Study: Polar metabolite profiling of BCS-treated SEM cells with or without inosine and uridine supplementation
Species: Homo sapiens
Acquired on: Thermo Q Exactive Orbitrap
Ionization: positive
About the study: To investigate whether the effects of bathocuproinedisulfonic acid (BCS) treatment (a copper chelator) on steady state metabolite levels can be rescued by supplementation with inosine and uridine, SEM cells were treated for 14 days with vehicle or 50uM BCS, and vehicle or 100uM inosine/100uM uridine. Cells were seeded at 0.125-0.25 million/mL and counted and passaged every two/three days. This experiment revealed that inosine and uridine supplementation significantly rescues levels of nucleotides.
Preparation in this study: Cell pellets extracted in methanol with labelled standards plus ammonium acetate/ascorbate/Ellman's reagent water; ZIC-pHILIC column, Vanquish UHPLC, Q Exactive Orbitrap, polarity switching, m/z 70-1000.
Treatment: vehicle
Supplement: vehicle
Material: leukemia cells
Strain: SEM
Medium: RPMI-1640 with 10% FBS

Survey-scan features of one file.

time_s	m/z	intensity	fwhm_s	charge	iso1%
605	213.039	2.0e5	12	-	-
605	458.022	1.6e5	10	-	-
605	611.025	1.2e5	10	-	-
605	286.055	1.1e5	27	-	-
605	433.330	1.1e5	69	-	-
605	332.061	8.7e4	44	-	-
605	282.081	8.5e4	15	-	-
605	570.457	7.8e4	40	-	-
605	114.055	7.2e4	34	-	-
605	396.094	7.1e4	13	-	-
605	186.124	7.1e4	34	-	-
605	458.306	6.5e4	20	-	-
606	213.098	8.5e5	188	-	-
606	158.154	5.7e5	209	-	-
606	304.066	5.1e5	17	-	-
606	441.066	4.9e5	15	-	-
606	363.091	4.5e5	31	1	19
606	589.044	4.2e5	13	-	-
606	340.087	4.2e5	30	-	-
606	476.033	1.3e5	14	-	-
606	265.055	1.1e5	13	-	-
606	407.081	1.0e5	17	-	-
606	225.039	1.0e5	14	-	-
606	452.103	9.9e4	33	-	-
606	310.076	9.9e4	34	-	-
606	344.227	9.1e4	61	-	-
606	260.048	8.9e4	6	-	-
606	462.978	8.8e4	7	-	-
606	233.065	8.1e4	23	-	-
606	165.018	7.9e4	10	-	-
606	237.196	7.6e4	37	-	-
606	257.029	6.9e4	10	-	-
606	128.107	6.7e4	10	-	-
606	154.086	6.6e4	7	-	-
606	357.081	6.4e4	9	-	-
607	184.066	3.6e5	14	-	-
607	295.065	2.2e5	13	-	-
607	200.040	2.2e5	23	-	-
607	426.068	1.8e5	28	-	-
607	567.061	1.5e5	16	-	-
607	196.060	1.2e5	27	-	-
607	291.032	1.1e5	33	-	-
607	438.095	9.6e4	30	-	-
607	195.029	8.7e4	10	-	-
607	300.092	8.1e4	14	-	-
607	189.196	7.6e4	70	-	-
609	422.035	7.6e5	17	1	12
609	335.058	3.7e5	21	-	-
609	279.071	3.0e5	27	-	-
609	330.102	2.4e5	16	-	-
609	165.051	2.1e5	35	-	-
609	381.102	1.0e5	44	-	-
609	426.991	1.0e5	15	-	-
609	683.069	8.9e4	6	-	-
609	745.992	8.3e4	10	-	-
609	254.085	6.5e4	10	-	-
610	191.019	1.8e5	20	-	-
610	147.029	9.2e4	89	-	-
610	124.024	8.6e4	13	-	-
611	261.060	4.6e5	26	-	-
611	303.082	3.9e5	14	-	-
611	287.039	1.7e5	31	-	-
611	345.081	1.3e5	33	-	-
611	172.141	9.6e4	138	-	-
611	288.071	9.5e4	22	-	-
611	439.020	9.1e4	14	-	-
611	586.094	8.5e4	8	-	-
611	126.055	8.5e4	106	-	-
611	403.118	8.1e4	21	-	-
611	244.045	7.4e4	17	-	-
612	214.091	5.6e5	182	-	-
612	532.974	9.6e4	26	-	-
612	333.093	8.6e4	16	-	-
612	681.481	8.4e4	31	-	-
612	506.257	8.1e4	23	-	-
612	310.310	7.4e4	22	-	-
612	373.075	6.7e4	8	-	-
612	254.108	5.9e4	17	-	-
613	484.129	1.8e5	55	-	-
613	286.076	1.6e5	17	-	-
613	155.034	1.3e5	24	-	-
613	81.998	1.1e5	17	-	-
613	241.067	1.0e5	24	-	-
613	507.964	9.6e4	17	-	-
613	123.092	9.3e4	114	-	-
613	175.071	8.6e4	10	-	-
613	502.243	7.9e4	29	-	-
613	234.061	6.0e4	15	-	-
614	759.974	3.0e5	34	1	37
614	627.949	1.7e5	20	-	-
614	589.009	1.5e5	21	-	-
614	346.057	7.5e4	10	-	-
614	508.034	6.5e4	9	-	-
616	546.999	1.6e5	28	-	-
616	337.171	1.5e5	20	-	-
616	231.050	1.5e5	22	-	-
616	228.060	1.2e5	26	-	-
616	212.087	9.1e4	30	-	-
616	560.924	7.2e4	16	-	-
616	236.057	6.7e4	8	-	-
